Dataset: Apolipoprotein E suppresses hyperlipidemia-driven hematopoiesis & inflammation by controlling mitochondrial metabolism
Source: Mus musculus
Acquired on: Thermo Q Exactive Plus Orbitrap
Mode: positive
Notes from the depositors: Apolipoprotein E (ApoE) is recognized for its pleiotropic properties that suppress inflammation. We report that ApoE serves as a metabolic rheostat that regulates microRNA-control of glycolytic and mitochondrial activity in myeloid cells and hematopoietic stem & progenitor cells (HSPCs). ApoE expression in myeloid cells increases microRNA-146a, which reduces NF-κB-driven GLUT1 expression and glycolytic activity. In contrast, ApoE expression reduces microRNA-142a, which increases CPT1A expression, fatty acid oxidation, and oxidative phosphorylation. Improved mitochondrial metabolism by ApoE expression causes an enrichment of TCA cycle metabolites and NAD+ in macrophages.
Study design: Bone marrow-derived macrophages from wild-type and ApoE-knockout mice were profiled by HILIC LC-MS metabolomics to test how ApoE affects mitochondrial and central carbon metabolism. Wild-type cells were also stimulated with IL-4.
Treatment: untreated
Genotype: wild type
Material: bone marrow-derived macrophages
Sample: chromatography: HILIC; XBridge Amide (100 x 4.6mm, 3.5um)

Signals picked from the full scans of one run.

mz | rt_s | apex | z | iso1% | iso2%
710.0087 | 626 | 5.4e5 | - | - | -
558.0306 | 626 | 5.1e5 | - | - | -
105.0049 | 626 | 5.1e5 | - | - | -
599.5341 | 626 | 4.4e5 | - | - | -
681.5358 | 626 | 4.2e5 | - | - | -
587.0048 | 626 | 3.3e5 | - | - | -
351.2471 | 626 | 3.2e5 | - | - | -
561.5551 | 628 | 9.7e5 | - | - | -
449.6451 | 628 | 7.6e5 | - | - | -
848.5633 | 628 | 4.8e5 | - | - | -
640.5347 | 628 | 4.5e5 | - | - | -
351.0757 | 628 | 2.5e5 | - | - | -
133.1052 | 628 | 1.7e5 | - | - | -
207.2067 | 629 | 1.3e6 | - | - | -
725.5606 | 629 | 6.3e5 | 2 | 51 | -
221.0186 | 629 | 5.9e5 | - | - | -
701.1995 | 629 | 5.3e5 | - | - | -
232.0667 | 629 | 4.7e5 | - | - | -
763.5378 | 629 | 4.6e5 | - | - | -
807.5618 | 629 | 4.3e5 | - | - | -
886.0407 | 629 | 3.9e5 | - | - | -
176.0660 | 629 | 3.3e5 | - | - | -
669.0083 | 629 | 2.7e5 | - | - | -
198.9745 | 629 | 2.4e5 | - | - | -
854.1108 | 631 | 9.4e5 | - | - | -
643.5581 | 631 | 7.6e5 | - | - | -
297.0690 | 631 | 5.4e5 | - | - | -
722.5377 | 631 | 5.3e5 | - | - | -
530.1462 | 631 | 5.2e5 | - | - | -
408.6432 | 631 | 4.9e5 | - | - | -
302.0740 | 631 | 4.6e5 | - | - | -
553.1693 | 631 | 4.1e5 | - | - | -
751.0098 | 631 | 3.9e5 | - | - | -
563.5775 | 631 | 3.5e5 | - | - | -
645.5805 | 631 | 3.0e5 | - | - | -
105.0330 | 632 | 5.5e5 | - | - | -
298.0636 | 632 | 3.8e5 | - | - | -
185.8096 | 632 | 3.7e5 | - | - | -
792.0126 | 632 | 2.6e5 | - | - | -
75.5562 | 632 | 1.9e5 | - | - | -
146.1174 | 634 | 1.2e6 | - | - | -
104.9989 | 634 | 4.7e5 | - | - | -
271.0644 | 634 | 4.0e5 | - | - | -
266.9556 | 634 | 4.0e5 | - | - | -
168.0997 | 634 | 3.4e5 | - | - | -
86.0964 | 634 | 2.7e5 | - | - | -
104.4927 | 634 | 2.7e5 | - | - | -
63.7778 | 634 | 1.8e5 | - | - | -
758.9986 | 636 | 1.1e6 | 1 | 66 | -
637.0031 | 636 | 8.0e5 | - | - | -
478.0260 | 636 | 7.2e5 | - | - | -
280.9981 | 636 | 6.3e5 | - | - | -
177.0136 | 636 | 5.9e5 | - | - | -
204.0244 | 636 | 5.4e5 | - | - | -
187.2626 | 636 | 3.1e5 | - | - | -
217.0058 | 636 | 3.1e5 | - | - | -
106.0482 | 636 | 1.9e5 | - | - | -
676.9959 | 637 | 1.3e6 | 1 | 46 | -
841.0013 | 637 | 8.3e5 | - | - | -
198.9955 | 637 | 5.0e5 | - | - | -
272.0063 | 637 | 4.8e5 | - | - | -
363.0010 | 637 | 4.1e5 | - | - | -
469.3284 | 637 | 4.0e5 | - | - | -
269.1587 | 637 | 3.8e5 | - | - | -
724.0323 | 637 | 3.1e5 | - | - | -
445.0045 | 637 | 2.7e5 | - | - | -
269.0450 | 639 | 4.3e5 | - | - | -
156.0768 | 639 | 2.5e5 | - | - | -
314.0198 | 641 | 1.3e6 | - | - | -
232.0166 | 641 | 1.1e6 | - | - | -
396.0226 | 641 | 9.6e5 | - | - | -
229.0251 | 641 | 9.0e5 | - | - | -
186.9009 | 641 | 7.3e5 | - | - | -
560.0282 | 641 | 6.3e5 | - | - | -
642.0308 | 641 | 4.7e5 | - | - | -
64.0216 | 641 | 3.9e5 | - | - | -
202.1804 | 641 | 2.5e5 | - | - | -
200.0409 | 641 | 2.3e5 | - | - | -
145.9534 | 641 | 1.8e5 | - | - | -
872.4929 | 642 | 5.3e5 | - | - | -
146.0136 | 642 | 5.3e5 | - | - | -
764.0231 | 642 | 3.5e5 | - | - | -
803.5197 | 642 | 3.4e5 | - | - | -
160.1332 | 644 | 4.5e5 | - | - | -
351.0193 | 645 | 1.2e6 | - | - | -
432.9647 | 645 | 5.5e5 | - | - | -
350.9266 | 645 | 3.0e5 | - | - | -
149.2513 | 645 | 2.1e5 | - | - | -
568.4911 | 647 | 8.5e5 | 2 | 35 | -
749.4890 | 647 | 8.0e5 | - | - | -
639.0150 | 647 | 7.3e5 | - | - | -
667.9880 | 647 | 6.0e5 | - | - | -
708.9876 | 647 | 5.7e5 | - | - | -
650.4934 | 647 | 5.6e5 | - | - | -
172.9798 | 647 | 3.9e5 | - | - | -
872.9947 | 647 | 3.5e5 | - | - | -
595.9721 | 647 | 3.5e5 | - | - | -
105.0546 | 647 | 2.2e5 | - | - | -
721.0174 | 649 | 1.1e6 | - | - | -
670.0419 | 649 | 8.9e5 | 1 | 25 | -
